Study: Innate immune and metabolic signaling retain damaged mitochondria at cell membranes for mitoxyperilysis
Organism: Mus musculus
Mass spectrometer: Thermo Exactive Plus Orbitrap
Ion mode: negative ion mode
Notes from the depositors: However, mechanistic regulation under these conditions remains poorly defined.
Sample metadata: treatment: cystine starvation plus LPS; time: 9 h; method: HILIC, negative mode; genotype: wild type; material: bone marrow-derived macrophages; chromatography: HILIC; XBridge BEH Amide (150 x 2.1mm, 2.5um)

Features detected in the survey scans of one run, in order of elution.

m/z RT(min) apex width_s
155.0017 0.60 6.4e4 18
126.9049 0.72 5.5e4 30
92.9279 1.10 3.6e4 66
126.9050 1.14 5.1e4 51
146.9660 1.69 5.1e5 124
149.9051 1.69 5.3e4 116
161.9136 1.69 3.6e4 116
125.9001 1.95 9.7e4 45
411.0872 2.11 4.9e5 8
161.0243 2.11 2.8e5 8
98.9490 2.11 1.9e5 10
299.9422 2.11 7.1e4 8
248.9728 2.11 4.1e4 10
100.9460 2.11 4.1e4 13
489.2769 2.16 1.7e5 13
280.9520 2.16 1.3e5 10
557.1609 2.16 4.6e4 15
137.9667 2.16 3.6e4 38
105.9894 2.20 4.6e5 10
435.9574 2.20 1.9e5 13
203.0019 2.24 4.5e5 13
201.0226 2.24 4.2e5 10
321.2103 2.24 3.3e5 10
349.2417 2.24 2.7e5 10
335.2259 2.24 2.1e5 8
215.0383 2.24 1.8e5 10
307.1945 2.24 1.7e5 8
146.9874 2.24 1.3e5 15
377.2729 2.24 9.2e4 10
337.2051 2.24 8.8e4 10
248.9894 2.24 7.8e4 10
107.0500 2.24 6.6e4 10
230.9966 2.24 6.5e4 10
347.2259 2.24 6.5e4 10
271.9841 2.24 5.7e4 10
188.0065 2.24 5.3e4 10
199.0070 2.24 5.1e4 10
217.0173 2.24 4.9e4 13
214.0719 2.24 4.8e4 15
363.2571 2.24 3.8e4 8
211.0466 2.24 3.4e4 10
351.2208 2.24 3.3e4 10
282.0570 2.24 3.2e4 20
293.1790 2.28 8.9e5 10
281.0592 2.28 3.4e5 15
309.1738 2.28 1.7e5 10
279.1632 2.28 1.5e5 10
353.2001 2.28 6.1e4 18
197.0202 2.28 6.0e4 13
197.0310 2.28 4.6e4 13
423.2782 2.28 4.4e4 10
234.9601 2.28 3.5e4 13
381.2315 2.28 3.5e4 10
395.2470 2.28 3.0e4 10
272.1190 2.32 7.2e4 15
237.1163 2.32 5.9e4 15
287.1424 2.32 5.4e4 13
280.1346 2.32 5.1e4 13
213.9637 2.36 2.9e5 15
209.0852 2.36 2.4e5 13
140.0353 2.36 1.3e5 15
223.1008 2.36 1.2e5 13
146.9083 2.36 8.5e4 15
167.0018 2.36 7.7e4 23
274.1247 2.36 7.0e4 15
463.2883 2.36 5.6e4 10
154.9841 2.36 5.0e4 10
148.9065 2.36 3.6e4 13
183.0047 2.41 5.7e5 10
118.9925 2.41 4.7e5 13
162.9825 2.41 4.4e5 10
181.0540 2.41 1.2e5 13
195.0695 2.41 5.4e4 13
351.1633 2.41 4.5e4 10
231.0330 2.41 3.5e4 13
281.0694 2.41 3.1e4 20
265.0748 2.45 4.4e5 18
226.0178 2.45 1.3e5 13
79.9568 2.45 6.2e4 33
167.0381 2.45 5.5e4 10
212.0022 2.49 6.1e5 15
259.1110 2.49 8.4e4 18
168.9813 2.49 7.6e4 18
216.9941 2.49 7.5e4 20
96.9600 2.49 6.7e4 23
239.0957 2.49 5.3e4 13
481.2989 2.49 5.1e4 10
166.0222 2.49 4.0e4 15
119.9760 2.49 3.9e4 23
215.0513 2.53 2.0e5 43
233.1544 2.53 8.0e4 43
152.9863 2.53 7.1e4 40
134.0472 2.53 6.1e4 43
199.0281 2.53 3.4e4 10
82.9539 2.57 8.9e5 15
84.9509 2.57 3.1e5 15
236.0960 2.57 2.9e5 13
242.0127 2.57 2.4e5 15
121.0295 2.57 1.2e5 45
273.1339 2.57 9.5e4 20
196.0106 2.57 6.5e4 13
223.0643 2.57 3.2e4 20
153.0226 2.57 3.1e4 20
251.0956 2.62 1.9e5 25
154.0510 2.62 1.4e5 15
141.9237 2.62 1.3e5 168
89.0242 2.62 3.6e4 45
188.9863 2.66 1.1e5 20
222.0770 2.70 1.5e5 10
197.0488 2.70 1.1e5 18
397.2054 2.70 3.1e4 13
139.0071 2.74 2.9e5 20
473.2822 2.74 1.5e5 13
181.0176 2.79 2.7e5 45
213.0324 2.79 2.5e5 18
141.0169 2.79 1.4e5 40
233.0275 2.79 8.2e4 43
183.0332 2.79 7.2e4 33
124.9913 2.83 7.4e4 30
315.1365 2.83 7.0e4 15
197.0124 2.87 3.9e4 23
283.2639 2.91 6.5e4 43
277.1442 2.91 6.2e4 13
204.9730 2.91 5.2e4 18
146.9660 2.96 3.7e5 28
213.0437 2.96 1.5e5 43
255.2327 2.96 7.2e4 43
119.9469 2.96 7.0e4 25
244.1009 2.96 4.6e4 15
207.0120 2.96 3.5e4 20
191.1077 2.96 3.4e4 40
138.9706 3.04 3.2e4 58
637.1855 3.12 5.6e4 12
250.0632 3.12 5.1e4 15
310.1045 3.12 4.5e4 15
126.9049 3.16 5.7e4 27
306.0896 3.16 4.4e4 12
111.9751 3.16 4.4e4 32
161.0242 3.16 3.6e4 12
227.9970 3.16 3.1e4 30
392.0749 3.20 1.1e5 20
248.9730 3.20 3.4e4 17
357.1012 3.20 3.0e4 35
199.0069 3.24 5.4e4 45
166.0144 3.29 4.0e4 30
204.3755 3.29 3.2e4 20
195.9532 3.41 1.2e5 25
215.0513 3.41 3.1e4 35
62.9848 3.45 1.4e5 18
339.1997 3.45 3.5e4 47
297.0468 3.62 2.0e5 10
61.9748 3.62 3.1e4 20
223.0281 3.66 1.7e5 10
61.9926 3.66 7.0e4 42
61.9823 3.66 6.0e4 15
62.0007 3.70 3.0e4 15
62.9848 3.74 2.2e5 17
239.0593 3.74 7.1e4 15
61.9747 3.74 4.6e4 10
61.9803 3.74 3.2e4 17
61.9947 3.74 3.0e4 32
233.1544 3.78 5.0e5 10
165.0407 3.78 2.5e5 10
161.9135 3.78 6.3e4 60
132.8678 3.78 5.4e4 115
126.9049 3.78 5.1e4 50
61.9756 3.78 3.0e4 12
506.2425 3.83 1.0e5 7
313.0781 3.87 1.1e5 10
125.9002 3.87 1.1e5 150
61.9824 3.87 5.9e4 10
91.0219 3.87 3.5e4 15
211.1338 3.91 2.9e5 10
62.9919 3.91 7.2e4 35
62.0005 3.91 5.1e4 20
212.9790 3.91 4.1e4 140
231.9431 3.91 3.9e4 25
162.9397 3.91 3.8e4 27
209.9898 3.95 2.4e5 30
281.0589 3.99 9.8e4 20
180.0335 3.99 8.6e4 22
63.9920 4.03 8.1e5 40
239.0594 4.03 8.1e5 12
223.0281 4.03 4.2e5 12
275.0358 4.03 9.5e4 7
240.0589 4.03 9.3e4 12
150.9208 4.03 3.0e4 40
62.9848 4.07 3.3e5 25
153.9815 4.07 2.1e5 32
61.9931 4.07 8.2e4 17
61.9749 4.07 6.5e4 15
61.9827 4.07 4.9e4 20
62.0008 4.07 4.6e4 10
169.0869 4.07 4.2e4 7
452.0718 4.07 3.2e4 10
283.1101 4.11 6.6e5 10
239.1286 4.11 5.6e5 10
437.2403 4.11 4.4e5 10
207.0119 4.11 2.8e5 12
195.1388 4.11 1.8e5 10
